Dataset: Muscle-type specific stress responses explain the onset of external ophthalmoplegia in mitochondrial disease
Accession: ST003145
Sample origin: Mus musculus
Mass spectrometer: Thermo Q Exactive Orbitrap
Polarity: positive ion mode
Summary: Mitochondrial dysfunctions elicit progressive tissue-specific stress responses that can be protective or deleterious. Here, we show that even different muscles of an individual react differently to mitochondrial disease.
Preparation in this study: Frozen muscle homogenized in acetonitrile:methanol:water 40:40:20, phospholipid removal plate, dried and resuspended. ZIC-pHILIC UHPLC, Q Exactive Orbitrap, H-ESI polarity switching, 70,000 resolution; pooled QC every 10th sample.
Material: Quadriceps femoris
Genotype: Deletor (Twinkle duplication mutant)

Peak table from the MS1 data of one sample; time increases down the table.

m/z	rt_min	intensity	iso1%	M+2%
361.146	7.13	3.5e5	-	-
88.076	7.13	3.3e5	-	-
366.982	7.13	3.3e5	-	-
246.131	7.13	3.1e5	-	-
450.964	7.13	2.0e5	-	-
105.037	7.13	1.9e5	-	-
269.205	7.13	1.9e5	-	-
59.049	7.13	1.4e5	-	-
67.271	7.13	1.4e5	-	-
62.036	7.13	1.2e5	-	-
151.058	7.14	9.0e5	-	-
150.052	7.14	8.5e5	-	-
372.152	7.14	5.2e5	-	-
209.996	7.14	4.6e5	-	-
137.004	7.14	3.6e5	-	-
518.132	7.14	3.3e5	-	-
236.165	7.14	2.8e5	-	-
201.087	7.14	1.8e5	-	-
480.176	7.14	1.3e5	-	-
407.000	7.16	5.4e5	-	-
137.090	7.16	2.8e5	-	-
195.088	7.16	2.2e5	-	-
56.013	7.16	1.6e5	-	-
306.264	7.16	1.5e5	-	-
119.016	7.16	1.3e5	-	-
120.066	7.16	1.2e5	-	-
444.956	7.18	2.2e5	-	-
265.963	7.20	4.2e5	-	-
202.048	7.20	3.3e5	-	-
307.062	7.20	3.1e5	-	-
332.185	7.20	1.6e5	-	-
209.069	7.20	1.5e5	-	-
74.097	7.22	2.6e6	-	-
123.055	7.22	2.4e6	7	-
194.085	7.22	2.1e6	-	-
213.124	7.22	1.9e6	-	-
239.139	7.22	1.1e6	-	-
214.091	7.22	9.2e5	12	-
242.158	7.22	4.6e5	-	-
146.081	7.22	4.1e5	-	-
310.176	7.22	3.9e5	-	-
175.071	7.22	3.8e5	-	-
203.032	7.22	3.5e5	-	-
234.940	7.22	3.4e5	-	-
69.045	7.22	2.9e5	-	-
174.149	7.22	2.6e5	-	-
114.055	7.22	1.7e5	-	-
334.160	7.22	1.7e5	-	-
307.177	7.22	1.7e5	-	-
193.134	7.22	1.6e5	-	-
160.043	7.22	1.6e5	-	-
218.114	7.22	1.6e5	-	-
227.070	7.22	1.4e5	-	-
125.071	7.22	1.4e5	-	-
59.061	7.24	9.2e5	-	-
74.071	7.24	6.1e5	-	-
272.124	7.24	2.0e5	-	-
183.102	7.24	1.4e5	-	-
64.016	7.26	2.0e6	-	-
122.946	7.26	5.2e5	-	-
176.128	7.26	3.6e5	-	-
132.077	7.26	2.8e5	-	-
86.909	7.26	2.5e5	-	-
230.152	7.28	3.9e5	-	-
187.037	7.28	1.5e5	-	-
344.840	7.34	2.1e5	-	-
139.058	7.36	1.8e6	-	-
266.866	7.36	4.1e5	-	-
322.832	7.36	2.0e5	-	-
244.884	7.36	1.9e5	-	-
209.154	7.36	1.6e5	-	-
146.060	7.40	7.1e5	-	-
229.145	7.40	4.6e5	-	-
249.061	7.40	3.0e5	-	-
175.002	7.40	2.8e5	-	-
199.064	7.40	1.9e5	-	-
115.070	7.40	1.6e5	-	-
200.894	7.42	1.2e6	-	-
138.050	7.42	7.0e5	-	-
80.954	7.42	4.1e5	-	-
158.154	7.42	2.9e5	-	-
202.892	7.42	2.1e5	-	-
284.838	7.42	1.8e5	-	-
171.028	7.44	3.0e5	-	-
182.093	7.44	1.8e5	-	-
386.973	7.44	1.5e5	-	-
138.100	7.44	1.4e5	-	-
266.054	7.44	1.3e5	-	-
189.016	7.44	1.3e5	-	-
227.079	7.44	1.2e5	-	-
265.035	7.46	1.4e6	15	9
159.092	7.46	6.5e5	-	-
287.017	7.46	3.1e5	-	-
176.011	7.46	2.5e5	-	-
143.073	7.46	2.2e5	-	-
402.947	7.46	2.1e5	-	-
130.065	7.46	1.9e5	-	-
138.013	7.46	1.6e5	-	-
384.295	7.46	1.5e5	-	-
287.135	7.48	1.5e6	12	-
146.060	7.48	1.0e6	9	-
302.991	7.48	9.6e5	11	-
70.065	7.48	1.9e5	-	-
203.184	7.48	1.6e5	-	-
229.062	7.48	1.2e5	-	-
281.009	7.50	2.0e6	13	14
58.065	7.50	1.3e6	-	-
298.151	7.50	1.2e6	11	-
243.053	7.50	1.1e6	10	-
144.081	7.50	8.1e5	14	-
170.060	7.50	7.7e5	10	-
198.185	7.50	1.7e5	-	-
174.113	7.50	1.6e5	-	-
206.095	7.50	1.6e5	-	-
156.077	7.50	1.6e5	-	-
298.097	7.50	1.6e5	-	-
160.076	7.50	1.3e5	-	-
188.080	7.50	1.3e5	-	-
260.990	7.51	7.1e5	-	-
132.081	7.51	3.3e5	-	-
144.982	7.51	2.9e5	-	-
121.040	7.51	2.3e5	-	-
261.145	7.51	1.8e5	-	-
234.134	7.51	1.5e5	-	-
138.974	7.53	4.7e5	-	-
182.048	7.53	2.4e5	-	-
336.159	7.53	2.1e5	-	-
118.065	7.53	2.0e5	-	-
147.077	7.53	1.7e5	-	-
278.962	7.53	1.5e5	-	-
304.989	7.53	1.3e5	-	-
162.076	7.53	1.3e5	-	-
142.065	7.53	1.2e5	-	-
318.965	7.55	6.8e5	12	17
223.034	7.55	6.4e5	-	-
471.191	7.55	4.4e5	29	-
245.161	7.55	2.4e5	-	-
314.920	7.55	1.9e5	-	-
146.981	7.55	1.4e5	-	-
202.180	7.57	1.1e6	-	-
338.806	7.57	2.5e5	-	-
175.002	7.57	2.4e5	-	-
490.185	7.57	1.9e5	-	-
229.170	7.57	1.9e5	-	-
298.946	7.57	1.8e5	-	-
239.008	7.59	1.2e6	6	8
276.964	7.59	1.1e6	6	-
282.840	7.59	8.3e5	-	-
257.124	7.59	8.3e5	10	-
171.149	7.59	7.7e5	-	-
229.167	7.59	5.4e5	-	-
286.115	7.59	5.0e5	-	-
193.144	7.59	4.6e5	-	-
236.099	7.59	4.2e5	-	-
163.133	7.59	3.3e5	-	-
217.107	7.59	3.0e5	-	-
123.040	7.59	2.8e5	-	-
205.118	7.59	2.5e5	-	-
246.095	7.59	2.5e5	-	-
209.069	7.59	1.9e5	-	-
326.642	7.59	1.6e5	-	-
164.898	7.59	1.5e5	-	-
236.149	7.59	1.4e5	-	-
229.246	7.59	1.4e5	-	-
223.108	7.59	1.3e5	-	-
192.175	7.59	1.3e5	-	-
444.796	7.59	1.3e5	-	-
164.107	7.59	1.2e5	-	-
140.143	7.61	8.4e5	14	-
255.145	7.61	7.3e5	12	-
231.161	7.61	3.8e5	-	-
220.118	7.61	3.6e5	-	-
229.140	7.61	2.5e5	-	-
116.102	7.61	2.1e5	-	-
116.101	7.61	1.9e5	-	-
142.086	7.61	1.7e5	-	-
204.087	7.61	1.6e5	-	-
101.071	7.61	1.3e5	-	-
208.133	7.61	1.2e5	-	-
114.066	7.63	2.7e6	-	-
99.081	7.63	1.8e6	-	-
84.911	7.63	1.1e6	-	-
100.076	7.63	8.6e5	-	-
116.103	7.63	6.5e5	-	-
100.051	7.63	4.5e5	-	-
116.111	7.63	4.1e5	-	-
112.087	7.63	3.3e5	-	-
138.066	7.63	3.1e5	-	-
84.064	7.63	2.7e5	-	-
94.926	7.63	2.3e5	-	-
116.140	7.63	1.6e5	-	-
300.025	7.63	1.5e5	-	-
263.072	7.63	1.5e5	-	-
95.024	7.63	1.3e5	-	-
229.164	7.65	4.4e5	-	-
262.069	7.69	1.6e6	-	-
204.134	7.69	9.7e5	11	-
225.994	7.69	5.3e5	-	-
176.867	7.69	2.7e5	-	-
258.108	7.69	2.0e5	-	-
262.856	7.69	1.8e5	-	-
112.051	7.71	1.3e6	-	-
59.061	7.71	1.3e6	-	-
225.132	7.71	3.7e5	-	-
86.909	7.71	3.6e5	-	-
188.092	7.71	1.7e5	-	-
188.038	7.73	7.2e5	10	-
130.061	7.73	4.7e5	-	-
175.072	7.73	1.6e5	-	-
74.097	7.75	2.7e6	-	-
138.920	7.75	9.5e5	-	-
218.866	7.75	6.7e5	-	-
284.134	7.75	5.0e5	-	-
116.104	7.75	3.8e5	-	-
116.111	7.75	3.5e5	-	-
305.064	7.75	2.4e5	-	-
264.067	7.75	1.5e5	-	-
382.796	7.75	1.4e5	-	-
332.134	7.75	1.4e5	-	-
140.878	7.77	3.1e5	-	-
295.129	7.77	1.2e5	-	-
217.155	7.79	1.5e5	-	-
148.097	7.81	1.1e6	8	-
188.128	7.81	8.5e5	11	-
250.935	7.83	5.4e5	-	-
304.031	7.83	3.9e5	-	-
212.979	7.83	3.3e5	-	-
228.069	7.83	2.1e5	-	-
359.192	7.83	1.9e5	-	-
142.875	7.83	1.4e5	-	-
245.090	7.83	1.3e5	-	-
266.909	7.85	2.0e6	6	21
320.005	7.85	1.5e6	10	13
228.953	7.85	1.1e6	9	15
487.179	7.85	7.6e5	20	-
177.087	7.85	4.6e5	-	-
190.997	7.85	4.1e5	-	-
153.041	7.85	3.6e5	-	-
266.075	7.85	3.5e5	20	-
419.961	7.85	2.5e5	-	-
117.104	7.85	2.3e5	-	-
246.080	7.85	2.1e5	-	-
205.101	7.85	1.9e5	-	-
70.065	7.85	1.7e5	-	-
265.138	7.85	1.7e5	-	-
104.075	7.85	1.4e5	-	-
216.868	7.87	2.4e6	-	-
173.092	7.87	2.0e6	8	-
367.144	7.87	9.9e5	18	6
260.858	7.87	7.7e5	-	-
230.922	7.87	2.0e5	-	-
400.768	7.87	1.7e5	-	-
74.024	7.87	1.6e5	-	-
134.118	7.89	1.6e6	8	-
72.081	7.89	1.1e6	-	-
178.108	7.89	5.7e5	-	-
127.050	7.89	4.9e5	-	-
229.145	7.89	4.5e5	-	-
300.192	7.89	4.1e5	19	-
231.160	7.89	3.1e5	-	-
189.124	7.89	2.1e5	-	-
155.011	7.89	2.0e5	-	-
218.114	7.90	4.4e5	-	-
186.185	7.90	2.9e5	-	-
362.812	7.90	1.9e5	-	-
222.149	7.90	1.5e5	-	-
58.065	7.94	1.8e6	-	-
462.768	7.94	1.7e5	-	-
176.812	7.94	1.4e5	-	-
298.814	7.96	2.6e6	3	30
360.814	7.96	6.4e5	-	-
398.770	7.96	4.0e5	-	-
204.087	7.96	1.8e5	-	-
212.852	7.96	1.7e5	-	-
337.187	7.96	1.4e5	-	-
354.780	7.98	6.4e5	-	-
222.824	7.98	4.7e5	-	-
320.989	7.98	3.9e5	-	-
277.095	7.98	3.1e5	-	-
356.778	7.98	2.2e5	-	-
358.945	7.98	2.1e5	-	-
218.175	7.98	1.4e5	-	-
285.156	8.00	3.4e5	-	-
243.981	8.00	2.5e5	-	-
286.176	8.00	1.9e5	-	-
288.007	8.00	1.8e5	-	-
422.814	8.00	1.8e5	-	-
180.878	8.00	1.3e5	-	-
138.920	8.02	1.5e6	-	-
118.082	8.02	6.8e5	-	-
252.049	8.02	4.3e5	-	-
147.048	8.02	3.6e5	-	-
331.910	8.02	3.0e5	-	-
622.727	8.02	2.7e5	-	-
119.083	8.02	2.6e5	-	-
322.858	8.02	2.6e5	-	-
260.053	8.02	2.4e5	-	-
387.877	8.02	1.8e5	-	-
249.965	8.04	7.5e5	-	-
164.074	8.04	5.7e5	-	-
233.991	8.04	3.5e5	-	-
176.888	8.04	1.5e5	-	-
329.174	8.04	1.5e5	-	-
251.963	8.04	1.4e5	-	-
196.097	8.04	1.3e5	-	-
94.927	8.06	3.1e5	-	-
55.055	8.06	2.9e5	-	-
560.726	8.06	1.9e5	-	-
431.866	8.06	1.7e5	-	-
80.050	8.06	1.3e5	-	-
193.998	8.08	3.6e5	-	-
393.911	8.08	1.8e5	-	-
224.113	8.10	1.6e6	10	-
262.069	8.10	1.1e6	11	-
102.091	8.10	6.9e5	-	-
176.867	8.10	6.5e5	-	-
118.083	8.10	6.5e5	-	-
176.128	8.10	6.3e5	-	-
58.065	8.10	4.2e5	-	-
198.124	8.10	3.9e5	-	-
206.102	8.10	3.1e5	-	-
176.865	8.10	2.8e5	-	-
297.156	8.10	2.2e5	-	-
118.080	8.10	2.2e5	-	-
96.081	8.10	2.1e5	-	-
293.954	8.10	1.9e5	-	-
176.862	8.10	1.7e5	-	-
118.053	8.10	1.7e5	-	-
144.102	8.10	1.6e5	-	-
214.100	8.10	1.5e5	-	-
134.081	8.10	1.4e5	-	-
593.823	8.10	1.3e5	-	-
288.203	8.10	1.3e5	-	-
138.920	8.12	1.8e6	-	-
131.090	8.12	1.2e6	-	-
244.129	8.12	8.0e5	14	-
184.064	8.12	6.6e5	-	-
159.113	8.12	3.8e5	-	-
352.172	8.12	3.2e5	-	-
531.823	8.12	1.7e5	-	-
222.020	8.12	1.5e5	-	-
493.867	8.12	1.4e5	-	-
84.081	8.14	6.4e5	-	-
146.118	8.14	1.5e5	-	-
224.821	8.16	1.9e5	-	-
75.055	8.16	1.4e5	-	-
235.093	8.18	1.5e6	5	-
176.868	8.18	1.3e6	-	-
103.050	8.18	1.2e6	-	-
203.103	8.18	9.0e5	-	-
232.041	8.18	4.7e5	-	-
311.004	8.18	3.8e5	-	-
217.082	8.18	3.6e5	-	-
330.203	8.18	2.9e5	-	-
252.119	8.18	2.9e5	-	-
143.082	8.18	2.8e5	-	-
180.878	8.18	2.6e5	-	-
178.865	8.18	2.4e5	-	-
147.077	8.18	2.1e5	-	-
233.132	8.18	2.0e5	-	-
156.042	8.18	1.9e5	-	-
261.965	8.18	1.6e5	-	-
188.097	8.18	1.5e5	-	-
183.102	8.18	1.4e5	-	-
191.111	8.18	1.3e5	-	-
219.134	8.18	1.2e5	-	-
293.161	8.20	1.9e5	-	-
248.124	8.20	1.6e5	-	-
410.961	8.20	1.6e5	-	-
145.097	8.20	1.3e5	-	-
378.133	8.22	5.0e5	-	-
192.123	8.22	1.3e5	-	-
436.726	8.24	1.8e5	-	-
79.990	8.25	2.6e6	-	-
70.065	8.25	2.6e5	-	-
216.123	8.25	2.5e5	-	-
416.089	8.25	1.8e5	-	-
166.073	8.27	5.1e5	-	-
146.081	8.27	2.8e5	-	-
231.099	8.27	1.2e5	-	-
215.139	8.29	6.4e5	-	-
460.770	8.29	4.3e5	-	-
178.869	8.29	3.5e5	-	-
522.771	8.29	2.5e5	-	-
203.184	8.29	1.6e5	-	-
342.828	8.29	1.3e5	-	-
213.099	8.31	2.2e6	-	-
132.077	8.31	3.8e5	-	-
170.100	8.31	2.2e5	-	-
204.028	8.33	2.3e5	-	-
234.866	8.33	1.8e5	-	-
232.124	8.35	1.4e6	20	-
59.061	8.35	1.3e6	-	-
176.868	8.35	1.2e6	-	-
134.118	8.35	7.9e5	-	-
203.139	8.35	3.6e5	-	-
86.909	8.35	3.5e5	-	-
171.090	8.35	3.0e5	-	-
126.103	8.35	2.2e5	-	-
150.590	8.35	1.4e5	-	-
